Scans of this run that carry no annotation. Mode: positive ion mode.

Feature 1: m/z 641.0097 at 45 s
641.0140(1000)
582.0170(310)
468.8849(324)
455.9690(352)
454.4826(394)
385.9940(423)
383.3961(408)
361.9303(451)
342.0395(352)
333.0081(310)
321.2932(408)
264.9837(366)
254.9246(366)
221.0797(296)

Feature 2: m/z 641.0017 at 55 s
640.9951(363)
602.0192(1000)
567.6470(363)
547.0358(387)
485.0647(350)
391.9151(288)
346.9820(262)
343.9590(288)
329.9876(262)
303.9097(312)
269.9795(312)
269.9245(262)
263.9940(413)
183.0056(300)

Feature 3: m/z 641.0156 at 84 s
622.0327(630)
542.0074(1000)
498.9182(413)
497.9979(435)
479.0278(391)
427.8448(391)
423.8782(391)
413.3568(565)
358.9731(652)
329.1116(804)
286.9681(457)
272.8912(435)
211.0223(522)
170.1651(543)

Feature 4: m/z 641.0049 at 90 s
640.9990(1000)
582.0125(404)
562.9966(383)
542.1195(447)
509.0116(489)
507.9670(426)
501.0410(383)
456.8714(362)
445.0909(617)
407.9558(532)
366.9076(426)
298.9400(426)
266.9724(489)
263.9969(447)

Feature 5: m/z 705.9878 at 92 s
705.9776(53)
645.0110(175)
644.0108(1000)
602.0085(127)
561.9150(61)
529.9321(53)
522.0146(71)
516.9880(58)
511.0030(101)
491.5519(61)
427.9685(61)
380.9736(61)
346.0365(98)
139.0131(61)

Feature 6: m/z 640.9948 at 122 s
602.0226(1000)
544.8389(537)
542.0072(683)
541.9347(537)
468.9907(512)
451.3312(512)
415.9507(561)
330.0066(585)
308.9335(488)
287.9449(561)
282.0898(683)
261.2708(780)
261.0878(561)
259.0384(659)

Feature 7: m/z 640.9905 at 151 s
619.9584(574)
602.0297(744)
597.9208(681)
581.9984(1000)
577.1121(574)
503.0815(532)
460.9325(553)
439.4904(532)
433.0166(532)
424.5128(532)
371.8974(766)
363.9811(553)
290.9482(638)
227.1258(617)

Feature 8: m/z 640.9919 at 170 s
640.9998(733)
542.0347(533)
485.1530(711)
479.9879(556)
411.0418(511)
391.0450(533)
387.0323(511)
376.9698(556)
311.9280(622)
309.0128(1000)
301.1252(600)
294.0822(600)
290.9279(867)
197.0796(533)

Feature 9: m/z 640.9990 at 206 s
639.3290(781)
583.0165(750)
508.9387(812)
494.5935(750)
472.3203(750)
461.0024(875)
458.0734(812)
397.9050(781)
382.9504(812)
317.1555(1000)
311.0198(812)
302.9568(781)
302.0314(750)
191.0341(812)

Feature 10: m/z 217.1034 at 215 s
217.1060(1000)
215.0590(88)
211.0173(65)
206.0237(62)
192.9837(58)
163.1853(78)
158.9772(97)
146.9924(94)
135.9267(81)
129.9787(68)
123.0391(75)
109.0232(75)
99.0438(58)
86.9750(71)

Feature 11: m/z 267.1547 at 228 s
267.1570(1000)
261.0012(72)
254.9379(65)
249.1446(61)
233.1008(85)
227.0040(61)
222.1873(89)
200.9814(92)
195.0370(68)
192.0412(119)
159.1167(58)
154.9370(109)

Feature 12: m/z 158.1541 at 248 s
158.1513(1000)
155.0298(61)
127.0149(61)
124.9979(112)
115.9641(48)
102.0871(99)
100.0266(74)
97.0651(81)

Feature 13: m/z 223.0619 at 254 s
223.0636(1000)
221.0010(221)
209.0103(358)
208.0384(211)
191.0100(284)
180.9516(200)
160.9839(211)
158.9784(253)
156.9776(200)
149.0251(168)
125.0978(200)
114.0973(232)
109.1020(284)

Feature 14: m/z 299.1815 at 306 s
299.1810(1000)
283.1720(70)
280.1586(70)
273.0670(132)
222.0291(67)
221.0582(79)
203.0599(73)
195.1334(76)
192.9652(64)
185.9769(96)
184.9600(61)
177.0106(64)
163.0701(76)
84.9590(91)

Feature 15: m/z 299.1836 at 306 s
299.1818(1000)
297.2475(74)
295.0480(41)
283.0761(50)
277.0247(101)
267.0576(89)
223.1041(55)
203.0231(48)
133.0174(84)
81.0668(60)

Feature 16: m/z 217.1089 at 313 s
212.0118(528)
193.0038(639)
191.0104(833)
166.0586(944)
165.0086(611)
146.0113(944)
131.0034(1000)
98.0631(666)

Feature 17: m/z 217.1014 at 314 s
217.1047(1000)
200.1258(46)
195.0143(48)
192.9992(133)
191.0248(51)
183.0829(48)
183.0145(44)
173.1381(46)
154.1230(57)
152.9680(51)
146.9951(53)
86.0964(36)

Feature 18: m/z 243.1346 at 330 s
243.1356(1000)
235.0898(57)
233.1118(94)
232.0497(88)
228.1172(85)
221.0397(68)
219.0198(57)
213.0451(105)
209.0316(48)
149.0930(59)
145.0280(62)
117.9321(65)

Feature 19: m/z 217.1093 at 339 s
208.1028(750)
207.0601(650)
198.1865(625)
193.9696(425)
167.0042(1000)
160.9742(525)
138.0607(800)
137.0352(600)
118.0869(575)

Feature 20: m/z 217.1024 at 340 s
217.1033(1000)
202.0849(69)
195.0237(54)
193.0081(85)
183.0211(69)
175.1078(57)
165.0027(66)
158.0218(107)
152.9600(76)
138.0809(69)

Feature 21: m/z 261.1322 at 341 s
261.1326(1000)
243.0316(53)
227.1629(53)
227.0748(88)
225.1455(79)
209.0353(82)
208.1365(60)
201.0425(63)
191.0236(82)
184.9976(107)
167.0237(57)
163.1471(63)
162.9957(63)

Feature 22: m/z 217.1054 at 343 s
217.1031(1000)
175.0188(53)
155.9770(50)

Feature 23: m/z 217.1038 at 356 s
193.0101(595)
192.0158(865)
188.0896(919)
183.1075(703)
183.0015(1000)
176.9994(892)
174.0951(676)
172.0594(649)
160.1167(567)
157.0843(784)
146.9546(892)
104.0108(730)
95.0633(811)

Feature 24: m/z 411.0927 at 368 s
411.0894(1000)
409.1060(94)
390.8028(88)
389.0412(72)
329.1494(72)
283.0676(91)
265.1757(94)
263.0673(100)
259.0408(110)
229.0492(113)
192.0443(107)
189.0067(113)
125.0932(81)
113.0773(85)

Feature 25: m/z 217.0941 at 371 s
211.0161(587)
207.0719(1000)
195.0314(587)
193.0367(435)
193.0153(457)
174.9886(457)
167.0176(609)

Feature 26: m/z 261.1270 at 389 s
261.1293(1000)
237.0279(72)
232.9946(84)
224.9525(103)
223.0373(69)
189.0532(62)
173.0094(59)
156.0098(97)

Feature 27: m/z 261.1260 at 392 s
259.1786(488)
222.0234(707)
203.0866(1000)
111.1155(488)
90.9821(512)
82.0264(512)

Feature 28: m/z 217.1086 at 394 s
211.0168(425)
193.0072(1000)
133.9727(675)
133.9258(700)
105.0338(425)

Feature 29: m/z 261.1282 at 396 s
261.1316(1000)
238.9921(111)
219.1621(52)
217.0773(56)
215.8844(72)
213.9514(102)
203.9931(62)
203.0662(85)
199.0349(52)
125.0959(56)
125.0190(79)

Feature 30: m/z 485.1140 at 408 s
485.1147(1000)
483.3769(66)
482.8181(64)
442.0211(54)
433.0060(56)
400.2214(64)
387.1374(61)
325.1618(56)
299.0741(56)
275.1624(61)
232.9576(54)
184.0752(69)
180.9582(66)
101.0726(56)

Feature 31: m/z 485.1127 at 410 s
485.1118(1000)
483.2652(44)
438.9327(69)
418.9730(44)
406.2081(69)
403.0029(42)
310.1312(42)
229.1493(42)
225.0751(67)
221.1390(44)
221.0755(48)
184.0733(50)
157.1236(48)
117.9595(56)

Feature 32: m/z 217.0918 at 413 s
179.0750(511)
159.0806(422)
132.0599(511)
130.0549(578)
125.1028(1000)
83.0202(689)

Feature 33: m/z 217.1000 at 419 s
217.1031(1000)
181.1294(67)

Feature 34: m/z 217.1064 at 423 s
217.1051(1000)
201.0023(58)
146.0820(68)
144.0703(66)
135.9182(50)
131.0012(55)

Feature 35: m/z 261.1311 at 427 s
261.1310(1000)
203.1446(102)

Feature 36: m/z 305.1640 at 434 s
305.1610(1000)
303.1614(116)
301.0327(77)
299.0528(61)
291.0148(71)
285.1665(61)
265.0394(71)
247.0996(58)
179.1480(61)
135.0549(55)
121.0282(52)
107.0695(74)
82.9574(100)

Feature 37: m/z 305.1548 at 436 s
305.1553(1000)
303.1685(62)
299.8513(62)
288.3219(60)
285.2562(68)
243.1493(60)
231.1217(57)
222.0673(57)
151.0999(60)

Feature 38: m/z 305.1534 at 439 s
305.1559(1000)
303.1487(71)
286.2310(100)
285.0659(61)
247.1731(123)
238.1333(65)
230.0760(58)
218.9758(55)
205.1107(81)
146.0342(84)
109.0924(81)

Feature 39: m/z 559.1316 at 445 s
559.1294(1000)
413.7105(54)
374.1113(71)
373.2108(65)
373.0927(84)
372.1034(56)
353.1609(67)
302.0576(65)
299.0595(127)
298.0539(58)
287.0037(58)
267.9977(50)
225.0619(76)
139.1058(45)

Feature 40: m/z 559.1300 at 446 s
559.1334(1000)
557.3920(38)
505.2888(29)
373.0984(58)
371.0929(26)
299.1071(29)
299.0815(26)
299.0513(26)
274.1853(37)
268.9967(61)
255.1160(30)
227.0327(54)
225.0499(37)
184.1088(36)

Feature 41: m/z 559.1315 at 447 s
559.1301(1000)
537.8557(31)
431.2923(41)
376.0872(35)
375.1080(37)
373.1129(51)
357.0620(31)
300.0581(52)
265.0959(37)
243.0809(31)
225.0605(72)
223.0856(41)
192.9661(40)
140.9089(34)

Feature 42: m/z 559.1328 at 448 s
559.1294(1000)
557.1883(45)
472.9950(44)
375.0954(44)
374.0903(54)
373.0979(89)
368.3267(42)
356.0690(39)
323.1162(67)
301.0651(66)
226.0507(57)
225.0586(61)
190.0204(39)
109.0673(42)

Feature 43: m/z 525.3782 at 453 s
525.3834(1000)
523.1360(72)
522.6178(147)
421.2359(68)
408.3347(109)
408.1040(75)
374.9892(92)
351.2193(96)
341.2813(75)
258.0640(68)
237.9782(75)
223.0916(82)
184.0746(68)
101.0614(75)

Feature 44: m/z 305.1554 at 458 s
305.1562(1000)
303.1779(65)
167.9944(55)
113.0577(50)

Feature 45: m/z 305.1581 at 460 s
305.1575(1000)
303.1985(61)
303.1545(61)
303.1219(65)
249.1034(68)
224.9784(55)
191.1801(65)
158.9950(87)
147.0513(65)

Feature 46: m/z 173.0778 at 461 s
173.0772(1000)
151.9375(44)

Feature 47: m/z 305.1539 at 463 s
303.1545(1000)
251.1913(697)
231.1695(515)
203.0090(637)
159.1175(666)
120.0986(849)

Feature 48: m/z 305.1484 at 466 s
303.1584(763)
288.1292(658)
233.1463(1000)
193.0564(605)
163.0739(474)
153.0886(579)

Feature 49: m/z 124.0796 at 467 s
115.9628(1000)
106.0650(808)
83.0609(923)

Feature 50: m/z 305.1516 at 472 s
305.1551(1000)
303.1177(135)
251.0987(123)
240.8529(65)
231.1202(55)
188.1273(106)
138.0578(90)
101.0632(77)

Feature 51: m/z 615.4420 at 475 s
615.4473(1000)
613.4329(106)
613.3707(91)
502.1298(112)
476.0367(91)
439.0765(77)
372.0995(118)
357.0689(133)
332.0700(80)
287.0172(118)
245.9355(74)
231.0832(124)
228.9259(124)
227.9585(77)

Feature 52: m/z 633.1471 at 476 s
633.1470(1000)
631.4552(88)
489.2065(97)
455.4016(76)
418.2892(67)
373.0991(141)
372.0966(91)
356.0778(91)
253.0089(82)
236.8700(65)
203.0007(62)
179.0676(94)
166.1333(85)
132.9931(70)

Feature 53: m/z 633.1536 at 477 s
633.1518(1000)
631.3533(36)
447.1230(44)
373.0999(168)
371.1018(37)
361.0654(35)
360.0284(49)
357.0642(36)
355.0670(38)
305.0140(35)
301.0606(39)
285.0086(47)
224.0553(54)
223.0619(52)

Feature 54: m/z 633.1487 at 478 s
633.1523(1000)
374.0986(58)
373.0977(139)
372.1140(43)
357.0676(48)
355.0697(56)
300.0645(43)
299.0932(36)
285.0076(47)
254.8380(44)
226.0405(45)
225.0563(33)
224.0674(33)
210.1176(33)

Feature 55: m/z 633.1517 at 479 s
633.1511(1000)
631.4323(76)
626.4289(51)
447.1175(56)
374.1044(49)
373.0955(107)
371.1058(83)
357.0668(111)
356.0696(56)
355.0760(83)
297.0815(56)
227.0592(47)
224.0670(53)
223.0676(53)

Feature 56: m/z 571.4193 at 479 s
571.4251(1000)
518.7771(64)
491.0226(64)
483.2532(94)
468.9547(72)
427.9877(55)
309.2982(66)
300.9923(94)
287.1828(61)
259.9536(86)
257.9494(61)
221.1175(69)
181.0841(75)
158.8983(61)

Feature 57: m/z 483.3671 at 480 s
483.3693(1000)
481.3236(40)
481.2384(56)
436.8996(33)
429.3747(44)
341.2176(40)
313.2758(48)
281.1356(42)
239.1256(38)
228.1124(33)
227.0589(71)
144.0186(67)

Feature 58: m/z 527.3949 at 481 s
527.3954(1000)
525.4139(65)
511.0405(87)
507.0553(73)
446.9943(73)
426.4491(52)
409.1779(60)
365.1139(62)
358.1056(54)
344.9704(65)
333.1145(73)
315.2913(87)
261.1197(71)
190.9012(49)

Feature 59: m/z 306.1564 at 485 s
264.0818(808)
234.8958(1000)
168.9975(731)
167.9916(846)
151.1180(692)
135.0912(1000)

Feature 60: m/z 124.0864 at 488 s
124.0867(1000)
83.0566(32)

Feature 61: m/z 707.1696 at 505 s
707.1717(1000)
703.2136(90)
692.8156(59)
667.9877(59)
445.1049(56)
409.7841(79)
372.1032(127)
371.0968(82)
358.0765(56)
355.0677(80)
291.1975(56)
227.0404(51)
223.0583(50)
117.0903(82)

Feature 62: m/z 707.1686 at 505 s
707.1693(1000)
641.4726(39)
416.0965(39)
375.0876(41)
373.0969(61)
372.0987(64)
371.1040(56)
360.0350(62)
356.0668(39)
355.0694(44)
299.0735(39)
225.0576(50)
223.0629(78)
108.0848(42)

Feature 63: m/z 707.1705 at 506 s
707.1691(1000)
705.5038(46)
506.6578(38)
447.1239(115)
432.1207(38)
431.0887(58)
405.0992(50)
373.1000(81)
357.0811(72)
302.2050(41)
299.0594(70)
273.2014(43)
266.9995(41)
224.1690(46)

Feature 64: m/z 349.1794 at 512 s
347.1771(645)
249.1071(548)
191.0810(645)
162.8970(1000)

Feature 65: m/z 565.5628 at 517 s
565.5641(1000)
342.7563(74)
328.3387(117)
327.3386(236)
317.2468(78)
311.3146(123)
310.3140(447)
309.3198(281)
300.0835(97)
283.2870(172)
282.2796(440)
281.2828(191)
155.0686(149)
115.9654(81)

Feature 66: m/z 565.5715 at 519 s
565.5671(869)
499.3681(75)
327.3365(235)
312.2563(73)
311.3083(176)
310.3102(1000)
309.3305(215)
299.3112(159)
283.2811(154)
282.2765(709)
281.2885(246)
265.2394(75)
137.0570(75)
123.0456(84)

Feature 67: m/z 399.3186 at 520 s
397.4200(654)
397.3311(769)
397.2851(961)
368.0171(769)
356.8107(846)
257.1363(846)
248.9148(923)
194.9812(1000)
184.9818(769)
126.9721(808)

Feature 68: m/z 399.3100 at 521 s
399.3076(1000)
397.2958(98)
345.9900(84)
341.1570(81)
341.0846(84)
338.3411(81)
333.8232(61)
327.0699(74)
312.9873(64)
291.1119(74)
275.2721(64)
250.8358(64)
170.0049(74)
169.0760(74)

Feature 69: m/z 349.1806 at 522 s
347.1773(806)
331.1923(516)
331.0099(516)
253.1065(903)
217.0619(936)
196.1143(742)
167.0574(1000)

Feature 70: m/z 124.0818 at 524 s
124.0868(1000)
124.0587(13)
123.9638(20)
123.8768(12)
123.0922(110)

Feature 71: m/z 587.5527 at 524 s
587.5504(1000)
586.0473(121)
584.4798(43)
558.0122(241)
379.3220(43)
362.0077(41)
321.1470(41)
318.1747(39)
313.8238(86)
236.2057(39)
190.9038(39)
182.9788(41)
155.9813(43)
80.9494(39)

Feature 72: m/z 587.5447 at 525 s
587.5488(1000)
504.0325(72)
452.7273(57)
393.9678(54)
338.1568(59)
318.9922(67)
266.8757(67)
248.8626(62)
200.0282(54)
191.9063(59)
137.1068(124)
123.0386(103)
115.0818(59)
80.9507(54)

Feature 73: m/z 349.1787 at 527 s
349.1820(1000)
347.1774(33)
347.1525(34)
304.8703(25)
292.1640(48)
280.1537(29)
231.0514(24)
187.0714(32)
151.0987(25)
147.0817(34)
137.0555(25)
123.0815(37)
122.0969(38)
111.1195(33)

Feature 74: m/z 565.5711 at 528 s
565.5726(946)
380.1853(54)
327.3343(97)
311.3213(69)
310.3115(983)
309.3219(152)
307.1401(47)
299.3061(111)
299.2812(57)
283.2824(159)
282.2782(1000)
281.2975(109)
216.9298(47)
125.1296(48)

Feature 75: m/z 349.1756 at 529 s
347.1786(1000)
317.6896(613)
306.1883(613)
291.1554(581)
235.0854(516)
201.1237(806)
89.0572(806)

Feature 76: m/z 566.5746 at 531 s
566.5757(473)
564.3986(42)
327.3475(132)
311.3188(244)
310.3102(984)
309.3273(129)
299.3036(87)
284.2800(66)
283.2829(340)
282.3400(42)
282.2780(1000)
281.2982(86)
162.9068(79)

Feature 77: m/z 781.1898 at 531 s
781.1886(1000)
740.8091(58)
417.0424(56)
416.0389(74)
374.0939(79)
357.0692(77)
355.0811(95)
301.1888(61)
300.1012(56)
285.0039(61)
174.0830(56)
166.1296(84)
99.0835(77)
99.0427(76)

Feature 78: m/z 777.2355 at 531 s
445.1263(576)
429.1264(380)
429.0921(696)
371.0997(1000)
356.0778(391)
355.0841(913)
300.0578(511)
299.0641(978)
244.1247(359)
225.0420(620)
223.0672(380)
190.9047(348)
151.0670(467)
147.0675(370)

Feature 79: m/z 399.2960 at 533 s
397.2957(1000)
397.1916(328)
382.3982(344)
379.1328(312)
378.0245(391)
368.0172(625)
309.9400(328)
259.9070(375)
210.9488(531)
208.9033(562)
186.9657(297)
177.9783(422)
115.9414(344)
101.0667(344)

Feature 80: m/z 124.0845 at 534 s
124.0866(1000)
83.0607(7)

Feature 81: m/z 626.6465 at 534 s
624.0325(469)
623.0314(1000)
559.0203(68)
541.0084(98)
540.0091(49)
478.9881(41)
456.9891(48)
289.9400(70)
269.9340(55)
246.9287(40)
245.9367(54)
243.9411(107)
190.9061(76)

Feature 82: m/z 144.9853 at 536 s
131.9561(51)
123.9623(70)
121.9645(1000)

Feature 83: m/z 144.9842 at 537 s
144.9824(199)
131.9713(147)
121.9661(1000)
86.0614(67)

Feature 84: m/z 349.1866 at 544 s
349.1866(1000)
347.2188(73)
329.2357(60)
304.1620(60)
277.1309(60)
235.0623(76)
211.1375(95)
183.9983(95)
151.0719(85)
121.1034(60)

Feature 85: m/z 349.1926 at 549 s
347.1813(1000)
333.1996(387)
329.1761(290)
303.1584(435)
282.8170(306)
236.1261(355)
211.1447(290)
189.0512(532)
184.8962(258)
176.1185(274)
167.0688(322)

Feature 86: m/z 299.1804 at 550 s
297.1798(341)
283.1747(1000)
281.2113(383)
272.1434(404)
263.0841(553)
257.2501(553)
251.9110(681)
207.0995(468)
184.8886(638)
129.0641(575)
125.1078(426)
121.0603(426)
97.0680(489)

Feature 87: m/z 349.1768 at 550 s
347.2138(1000)
289.1753(645)
282.8804(807)
173.0780(871)
152.0961(710)
130.0679(968)
101.0594(613)

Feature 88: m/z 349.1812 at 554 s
349.1837(1000)
347.1636(95)
332.0650(58)
247.1270(30)
123.0430(32)

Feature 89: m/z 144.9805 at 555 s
144.9828(187)
132.9606(40)
131.9613(163)
121.9653(1000)

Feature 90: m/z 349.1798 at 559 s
349.1822(1000)
347.2199(30)
347.1796(40)
249.1463(44)
235.8894(38)

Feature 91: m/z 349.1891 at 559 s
347.2044(493)
347.1675(1000)
331.2080(333)
329.1753(232)
319.3016(391)
293.1890(275)
283.1632(348)
186.0895(246)
179.0689(261)
151.0988(464)
133.9692(333)
98.9839(246)
80.9527(391)

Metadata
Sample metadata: a blank or control run
